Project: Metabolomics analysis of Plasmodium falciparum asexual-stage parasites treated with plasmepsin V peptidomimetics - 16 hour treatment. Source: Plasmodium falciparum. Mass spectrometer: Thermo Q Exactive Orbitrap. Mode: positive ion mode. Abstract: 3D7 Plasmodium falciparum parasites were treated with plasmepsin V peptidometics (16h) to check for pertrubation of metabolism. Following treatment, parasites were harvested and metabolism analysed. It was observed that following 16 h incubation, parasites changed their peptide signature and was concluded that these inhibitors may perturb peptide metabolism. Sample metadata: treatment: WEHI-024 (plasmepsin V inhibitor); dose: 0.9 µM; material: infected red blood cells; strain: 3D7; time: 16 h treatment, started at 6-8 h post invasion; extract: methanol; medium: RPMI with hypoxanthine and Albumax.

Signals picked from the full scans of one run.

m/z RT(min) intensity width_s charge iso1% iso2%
645.306 4.08 8.3e5 13 - - -
645.407 4.08 7.1e5 9 1 49 -
667.220 4.08 7.0e5 17 - - -
658.414 4.08 6.6e5 7 2 51 -
658.715 4.08 6.6e5 8 - - -
645.207 4.08 6.0e5 8 - - -
700.441 4.08 5.8e5 16 - - -
618.791 4.08 5.6e5 6 - - -
700.329 4.08 5.5e5 9 - - -
641.515 4.08 5.3e5 9 - - -
640.315 4.08 5.1e5 6 - - -
649.509 4.08 5.0e5 7 2 85 -
671.922 4.08 5.0e5 12 - - -
645.607 4.08 4.9e5 10 - - -
710.004 4.08 4.7e5 9 - - -
685.653 4.08 4.3e5 17 - - -
641.626 4.08 4.1e5 9 - - -
671.090 4.08 3.9e5 9 - - -
671.202 4.08 3.8e5 8 - - -
690.655 4.08 3.7e5 17 - - -
689.332 4.08 3.7e5 12 - - -
714.892 4.08 3.5e5 15 - - -
741.463 4.08 3.2e5 7 - - -
660.971 4.08 3.1e5 3 - - -
651.636 4.08 3.0e5 17 - - -
701.557 4.10 1.3e6 28 - - -
731.605 4.10 1.1e6 46 - - -
636.503 4.10 8.1e5 13 - - -
654.212 4.10 7.6e5 6 - - -
649.910 4.10 6.2e5 11 - - -
662.714 4.10 5.4e5 8 - - -
671.622 4.10 4.6e5 6 - - -
653.911 4.10 4.6e5 13 - - -
698.138 4.10 4.3e5 13 - - -
654.512 4.10 4.3e5 11 - - -
799.667 4.10 3.7e5 25 - - -
710.223 4.10 3.3e5 12 - - -
666.307 4.10 3.0e5 7 - - -
86.952 4.11 6.2e5 6 - - -
680.874 4.11 5.9e5 10 - - -
685.431 4.11 5.7e5 14 - - -
666.086 4.11 5.4e5 9 - - -
636.307 4.11 5.1e5 12 - - -
693.836 4.11 4.3e5 7 - - -
651.411 4.11 4.2e5 17 - - -
741.714 4.11 4.1e5 6 - - -
648.409 4.11 4.0e5 16 - - -
652.412 4.11 4.0e5 16 - - -
729.680 4.11 3.8e5 11 - - -
640.704 4.11 3.8e5 17 - - -
618.990 4.11 3.6e5 10 - - -
780.363 4.11 3.4e5 8 - - -
735.960 4.11 3.3e5 10 - - -
754.137 4.11 3.0e5 5 - - -
675.923 4.11 3.0e5 14 - - -
703.573 4.13 8.0e6 40 - - -
814.686 4.13 3.9e6 53 - - -
705.584 4.13 1.3e6 33 1 34 -
658.514 4.13 1.0e6 9 - - -
689.558 4.13 7.6e5 27 - - -
662.817 4.13 7.4e5 6 - - -
671.723 4.13 7.0e5 5 - - -
695.550 4.13 6.7e5 10 - - -
636.402 4.13 6.5e5 13 - - -
675.869 4.13 6.5e5 11 - - -
695.324 4.13 5.0e5 6 - - -
329.149 4.13 4.6e5 18 - - -
652.685 4.13 4.4e5 6 - - -
719.894 4.13 3.8e5 11 - - -
684.930 4.13 3.7e5 19 - - -
749.135 4.13 3.7e5 4 - - -
619.091 4.13 3.6e5 11 - - -
632.306 4.13 3.3e5 8 - - -
627.496 4.13 3.2e5 10 - - -
659.012 4.13 3.0e5 6 - - -
675.542 4.14 1.3e6 31 1 48 18
658.615 4.14 7.2e5 9 - - -
649.709 4.14 7.0e5 6 - - -
702.557 4.14 5.9e5 24 - - -
732.609 4.14 5.3e5 29 - - -
820.541 4.14 3.8e5 19 - - -
754.579 4.14 3.3e5 18 - - -
787.667 4.16 1.8e6 55 - - -
812.678 4.16 7.7e5 36 - - -
667.420 4.16 5.5e5 6 - - -
705.220 4.16 5.2e5 7 - - -
720.345 4.16 5.2e5 6 - - -
656.523 4.16 5.1e5 6 - - -
801.682 4.16 5.1e5 49 - - -
208.097 4.16 4.4e5 15 - - -
656.304 4.16 4.3e5 15 - - -
663.116 4.16 3.9e5 6 - - -
802.126 4.16 3.8e5 9 - - -
693.635 4.16 3.6e5 10 - - -
685.327 4.16 3.1e5 9 - - -
704.577 4.17 3.4e6 42 - - -
663.018 4.17 6.8e5 15 - - -
623.497 4.17 6.6e5 6 - - -
705.332 4.17 5.8e5 17 - - -
698.338 4.17 4.3e5 12 - - -
87.176 4.17 3.7e5 10 - - -
654.312 4.19 5.1e5 8 - - -
649.810 4.19 5.0e5 11 - - -
695.658 4.19 4.8e5 10 - - -
627.895 4.19 4.7e5 6 2 75 -
645.107 4.19 3.6e5 12 - - -
623.193 4.19 3.5e5 10 - - -
640.222 4.19 3.0e5 7 - - -
807.633 4.19 2.9e5 20 - - -
644.407 4.21 5.6e5 6 - - -
632.399 4.21 4.8e5 19 - - -
676.125 4.21 4.5e5 5 - - -
87.400 4.21 3.8e5 25 - - -
690.323 4.21 3.2e5 9 - - -
695.212 4.21 3.1e5 8 - - -
654.414 4.22 5.8e5 16 - - -
685.232 4.22 4.8e5 6 - - -
86.952 4.22 4.8e5 10 - - -
676.223 4.22 4.0e5 14 - - -
685.763 4.22 3.9e5 10 - - -
725.557 4.24 1.2e6 36 1 50 -
809.651 4.24 3.2e5 32 - - -
695.437 4.27 4.0e5 5 - - -
207.159 4.28 1.2e7 15 1 11 -
428.373 4.28 2.9e6 23 - - -
151.096 4.28 7.1e5 15 - - -
671.621 4.28 4.1e5 8 - - -
667.320 4.28 3.4e5 6 - - -
224.185 4.30 6.7e6 14 1 12 -
815.696 4.30 4.0e6 87 - - -
229.141 4.30 1.2e6 14 - - -
552.402 4.30 6.2e5 19 - - -
742.524 4.30 4.1e5 6 - - -
623.294 4.30 3.5e5 5 - - -
618.992 4.30 3.1e5 4 - - -
502.292 4.31 3.8e5 13 - - -
546.353 4.34 1.1e6 20 1 34 -
480.213 4.34 3.2e5 10 1 48 -
524.370 4.36 5.2e6 20 1 30 8
426.357 4.36 3.5e6 18 1 26 -
429.375 4.36 1.1e6 24 - - -
424.341 4.36 7.9e5 14 1 24 -
544.338 4.36 6.8e5 19 - - -
523.358 4.36 6.6e5 19 - - -
194.081 4.36 6.6e5 11 - - -
414.357 4.36 5.7e5 19 1 30 -
521.342 4.36 3.2e5 10 - - -
254.102 4.37 7.0e5 12 - - -
480.344 4.41 5.7e5 16 - - -
510.355 4.41 5.0e5 17 1 15 -
496.339 4.42 5.6e6 16 1 26 5
400.341 4.42 3.9e6 18 1 28 -
522.355 4.42 2.2e6 19 - - -
520.339 4.42 9.8e5 18 - - -
768.539 4.42 5.1e5 19 - - -
742.531 4.42 4.2e5 21 - - -
518.321 4.45 1.1e6 17 1 35 -
466.329 4.45 5.4e5 17 - - -
86.952 4.45 3.2e5 15 - - -
649.631 4.48 4.6e5 83 - - -
315.133 4.50 6.8e5 9 1 25 -
333.144 4.50 3.9e5 10 1 16 -
240.086 4.51 5.3e5 8 - - -
482.360 4.51 3.9e5 13 - - -
300.107 4.51 3.3e5 9 - - -
482.323 4.51 2.9e5 13 - - -
836.674 4.53 5.0e5 30 - - -
843.727 4.53 3.0e5 73 - - -
788.671 4.55 6.1e5 48 - - -
816.701 4.56 2.1e6 75 1 28 -
249.184 4.56 3.2e5 195 - - -
835.666 4.58 1.1e6 35 - - -
766.528 4.58 4.0e5 28 - - -
331.253 4.59 3.4e5 10 - - -
837.680 4.61 8.3e5 25 1 54 -
679.510 4.62 6.3e6 7 1 42 10
696.536 4.62 8.6e5 7 1 42 -
166.086 4.62 5.7e5 33 - - -
276.727 4.62 5.2e5 10 2 37 -
340.259 4.64 2.4e7 8 2 39 -
351.250 4.64 4.3e6 7 2 40 -
242.102 4.64 2.4e6 6 1 16 -
701.491 4.64 1.5e6 6 1 38 7
256.117 4.64 6.6e5 6 1 24 -
172.133 4.64 6.0e5 11 - - -
453.844 4.64 4.1e5 11 - - -
272.113 4.64 3.1e5 5 - - -
453.343 4.65 4.2e7 5 1 28 5
475.325 4.65 9.2e6 4 1 25 5
470.369 4.65 8.4e6 5 1 27 5
373.233 4.65 3.5e6 4 1 19 -
361.139 4.65 2.8e6 4 1 21 -
217.107 4.65 1.4e6 4 1 13 -
258.097 4.65 1.2e6 4 - - -
252.144 4.65 1.2e6 3 - - -
235.117 4.65 1.1e6 4 - - -
300.203 4.65 1.0e6 3 - - -
375.154 4.65 1.0e6 4 - - -
257.099 4.65 1.0e6 5 - - -
393.165 4.65 9.8e5 4 - - -
